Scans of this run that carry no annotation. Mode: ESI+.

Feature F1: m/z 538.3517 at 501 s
- >10%: 80.0509	315.2296	281.0557	333.2341	283.0411
- <10%: 73.0474	97.1004	78.0364

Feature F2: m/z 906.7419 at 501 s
- >10%: 627.4895	348.2377	906.7532
- <10%: 627.3872	481.2995	302.2406	627.5422	906.7352	447.3357	481.2800

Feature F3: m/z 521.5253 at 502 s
- >10%: 242.2481	280.2634	263.2379
- <10%: 245.2267	95.0863	109.1020	81.0709

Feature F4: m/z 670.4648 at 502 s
- >10%: 302.2402	670.4719	181.0839	391.2095	280.2638	391.2813	147.0826	391.3181	263.2361	149.0231

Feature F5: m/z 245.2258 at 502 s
- >10%: 91.0548	245.2226	79.0543	105.0695	121.1011	81.0712	161.1324	133.0992	93.0699	95.0856

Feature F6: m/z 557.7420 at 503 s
- >10%: 242.2446	149.0246	278.2480	263.2380	205.0868	95.0872	243.2128	280.2527	109.0985	123.1201

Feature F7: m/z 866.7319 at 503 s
- >10%: 337.1922	447.8481	587.9858	587.4663	587.4860	336.1835	307.7286	727.1149	263.1676
- <10%: 448.3611

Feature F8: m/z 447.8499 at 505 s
- >10%: 337.1946	184.0259	170.0145	155.9956	157.0001	268.1189	81.0704
- <10%: 338.1962	81.0799	93.0714

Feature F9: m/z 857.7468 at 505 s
- >10%: 299.2367	438.8641	578.4878	578.9857	439.3666	299.7368
- <10%: 839.6431	579.0231	579.3135	822.6812

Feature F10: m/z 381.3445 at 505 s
- >10%: 102.0909	255.1437	60.0446	339.2434	213.1024	184.0237
- <10%: 102.1237	94.0636	119.0883	141.1254

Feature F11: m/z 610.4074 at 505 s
- >10%: 533.2572	593.2754	355.0701	461.2335	460.2153	431.1768	280.2611	505.2158	473.2309	263.2351

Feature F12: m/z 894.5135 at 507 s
- >10%: 539.2371	615.2543
- <10%: 594.2930	841.5285	593.2658	597.4196	616.2531	583.2237

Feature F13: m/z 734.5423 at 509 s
- >10%: 533.2535	593.2667	460.2329	461.2368	455.3396	505.2159	437.3467	280.2654	433.2331	505.2563

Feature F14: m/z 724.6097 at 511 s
- >10%: 427.3412	409.3301
- <10%: 280.2624	353.3016	263.2363	335.2962	445.3518

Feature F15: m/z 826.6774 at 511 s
- >10%: 529.4094	381.3342	511.3982
- <10%: 437.3633	455.3630	455.3808

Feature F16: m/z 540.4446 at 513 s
- >10%: 327.2026	540.4390	89.0607	133.0831	505.4601	177.1104	283.1833
- <10%: 523.4285	45.0377	259.1761

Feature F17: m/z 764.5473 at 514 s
- >10%: 313.2757	485.3696	485.2824	747.4738	485.3499	764.5480	280.2572	449.2868	336.1419	746.5456

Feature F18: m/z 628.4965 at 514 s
- >10%: 628.4886	611.4666	415.2535	133.0852	89.0609	349.2477	550.2555	177.1137
- <10%: 302.2449	431.3519

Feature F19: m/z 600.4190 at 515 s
- >10%: 210.1492	456.2932
- <10%: 565.4760	600.4160	145.1011	568.4273	173.1262	550.4294	175.1499

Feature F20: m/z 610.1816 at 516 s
- >10%: 355.0747	575.4489	551.2546	281.0508	575.4248	221.0852	478.2494	325.2433	325.2249	610.1797

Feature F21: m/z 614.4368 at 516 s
- >10%: 210.1491	614.4458	555.3467
- <10%: 579.4528	561.4457

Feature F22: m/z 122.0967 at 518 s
- >10%: 122.0953	79.0544	106.0648	77.0391	120.0795	107.0709
- <10%: 53.0405	51.0262	80.0497	78.0380

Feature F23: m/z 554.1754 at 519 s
- >10%: 355.0720	371.1036	223.0650	281.0513	266.9981	207.0305	73.0482
- <10%: 297.0773	265.0241	341.0223

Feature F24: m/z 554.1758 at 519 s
- >10%: 355.0691	371.1009	266.9988	281.0519	223.0629	207.0329	73.0472
- <10%: 297.0795	341.0207	429.0933

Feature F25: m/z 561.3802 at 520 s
- >10%: 561.3773	177.0546	543.4315	280.2625	453.3523	282.2831	145.0287	245.2203	526.4203	81.0728

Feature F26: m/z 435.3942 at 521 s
- >10%: 154.1214	171.1489	435.4000	109.1007
- <10%: 136.1161	418.3593	137.0925	119.0891	417.3410	239.1478

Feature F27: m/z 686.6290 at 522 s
- >10%: 413.3622	256.2635	321.3145
- <10%: 339.3250	395.3549	668.6138	303.3020	431.3714

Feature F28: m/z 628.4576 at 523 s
- >10%: 256.2636	163.0759	133.0643	147.0813	611.4886	249.1478
- <10%: 181.0857	107.0506	373.1839	207.1030

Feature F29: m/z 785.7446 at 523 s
- >10%: 530.4965	402.8663	275.2374	403.3656	530.9908	531.0078	278.2467
- <10%: 256.2625	284.2411	275.7348

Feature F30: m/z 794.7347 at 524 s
- >10%: 539.4791	256.2652	567.4438	539.9779	411.8521	411.3559
- <10%: 412.3556	410.8499	420.8552	257.2677

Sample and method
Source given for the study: unidentified soil organisms
Acquired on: TripleTOF 5600
Study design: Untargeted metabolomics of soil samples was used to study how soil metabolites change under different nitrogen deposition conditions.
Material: soil
Method: positive mode, TripleTOF 5600
Title: Nitrogen deposition soil samples
